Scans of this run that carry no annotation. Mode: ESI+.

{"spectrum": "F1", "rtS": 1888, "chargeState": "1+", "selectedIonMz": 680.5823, "mass": [607.4100,551.4401,495.3490,663.4620,381.2850,409.3500,575.4990,439.2840,383.2000,495.8700,435.3540,662.5700,551.0201], "i": [100.0,99.1,63.5,56.9,19.8,17.6,14.2,8.1,4.9,4.6,3.4,3.2,3.1]}

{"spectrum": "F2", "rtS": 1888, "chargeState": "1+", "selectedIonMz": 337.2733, "mass": [56.8950,249.1920,221.1501,95.1320,86.9980,69.0000,123.1570,277.1500,83.0920,231.2360,97.1210,137.0460,108.9580,85.0920,133.1261,121.1151,161.2081,319.0311,239.1580,179.0410,58.9880,175.0570], "i": [100.0,72.7,60.2,58.9,49.2,47.5,42.0,38.9,37.2,30.7,30.7,27.3,26.9,26.9,26.8,25.2,24.6,23.6,23.1,22.4,21.6,20.9]}

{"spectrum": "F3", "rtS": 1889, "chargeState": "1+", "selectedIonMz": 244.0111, "mass": [83.0270,54.9740,72.9301,159.9930,216.0630,226.0100,111.9650,180.1191,68.9631,157.9881,184.0801,57.9731,132.0200,129.8401,121.1430,152.9961,188.1450,198.0460,141.0121,170.1890,142.0440], "i": [100.0,70.8,21.6,16.4,13.2,7.7,6.1,6.0,5.0,4.9,4.4,4.3,4.2,4.1,3.8,3.8,3.8,3.2,3.1,3.1,3.1]}

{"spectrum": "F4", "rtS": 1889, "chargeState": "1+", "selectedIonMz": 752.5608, "mass": [184.0571,628.6630,361.2770,146.9660], "i": [100.0,18.2,4.2,3.4]}

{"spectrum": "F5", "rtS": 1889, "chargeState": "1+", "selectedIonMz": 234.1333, "mass": [173.0500,217.1140,155.0320,110.9871,44.9171,55.0251,57.0111,128.9800,89.0400,206.0750,147.0620,42.9730,70.9930,100.9921,198.8961,174.0690,216.1651,99.0531,84.9810,177.8430,107.1140,113.1541], "i": [100.0,94.7,72.5,63.4,24.6,17.6,14.3,12.5,11.2,10.6,10.3,9.8,9.5,9.4,7.3,6.7,6.6,6.1,5.9,5.7,5.2,5.0]}

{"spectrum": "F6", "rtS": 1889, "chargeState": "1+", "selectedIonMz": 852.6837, "mass": [184.0461,185.0260,671.5200,186.0420], "i": [100.0,17.6,10.4,6.1]}

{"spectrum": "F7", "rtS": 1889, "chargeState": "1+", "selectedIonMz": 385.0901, "mass": [356.7361,225.0211,239.0820,99.0250,221.1320,298.9831,149.0421,295.0960,73.0680,167.0470,226.9530,91.0421,160.0470,102.0670,123.0440,281.0301,227.2700,358.7950,244.0390,285.1541,215.9050,313.1000], "i": [100.0,96.5,46.5,39.6,31.3,24.5,23.4,17.6,16.8,15.4,14.6,13.5,11.2,9.8,8.1,7.1,6.5,5.6,5.5,4.2,4.2,3.9]}

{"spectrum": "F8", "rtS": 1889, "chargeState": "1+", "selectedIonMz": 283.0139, "mass": [142.1620,88.0741,54.9390], "i": [100.0,36.1,10.1]}

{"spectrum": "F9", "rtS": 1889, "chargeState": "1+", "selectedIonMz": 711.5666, "mass": [570.6281,312.2270,225.2371,340.2920], "i": [100.0,11.7,4.8,3.5]}

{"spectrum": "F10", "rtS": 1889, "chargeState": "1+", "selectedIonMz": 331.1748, "mass": [99.0561,229.0060,270.9680,313.2520,108.0530,95.0841,54.9631,148.9931,177.0581,71.0790,91.0630,81.0191,108.8711,72.9340,117.0291,68.9930,275.2330,92.0630,149.9151,67.0061,257.2040,135.0991], "i": [100.0,26.2,14.2,12.9,11.8,7.4,6.7,6.6,6.6,6.6,6.5,6.5,5.2,5.0,4.8,4.7,4.4,4.2,4.1,4.1,3.5,3.5]}

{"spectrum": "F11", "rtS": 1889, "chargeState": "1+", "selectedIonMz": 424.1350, "mass": [98.9510,353.6650,123.1341,381.8170,89.0480,352.0710,95.0201,239.1261,177.1810,57.0110,142.9831,338.2881,85.0060,133.0000,126.9601], "i": [100.0,14.1,9.6,5.8,5.3,4.4,4.4,4.1,4.0,3.7,3.7,3.4,3.3,3.2,3.1]}

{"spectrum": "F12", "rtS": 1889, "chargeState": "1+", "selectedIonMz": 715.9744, "mass": [511.9571,427.7810,385.6610,579.9690,543.8380,384.6581,400.6591,606.9470,470.0970,469.7340,515.7250,426.8540,484.8640,468.8070,564.7761,510.8470,537.8831,592.9180,565.9340,357.9680,399.7000,442.6590], "i": [100.0,89.4,70.7,60.7,43.9,36.5,33.9,33.1,29.7,27.9,27.7,27.2,23.5,23.5,21.9,21.0,20.6,19.8,19.4,19.3,16.8,16.7]}

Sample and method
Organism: Homo sapiens
MS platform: Orbitrap Eclipse
Run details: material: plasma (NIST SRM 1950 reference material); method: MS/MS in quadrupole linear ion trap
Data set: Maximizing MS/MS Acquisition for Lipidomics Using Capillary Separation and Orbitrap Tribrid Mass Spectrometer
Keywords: lipidomics, nanoLC, tribrid instrument
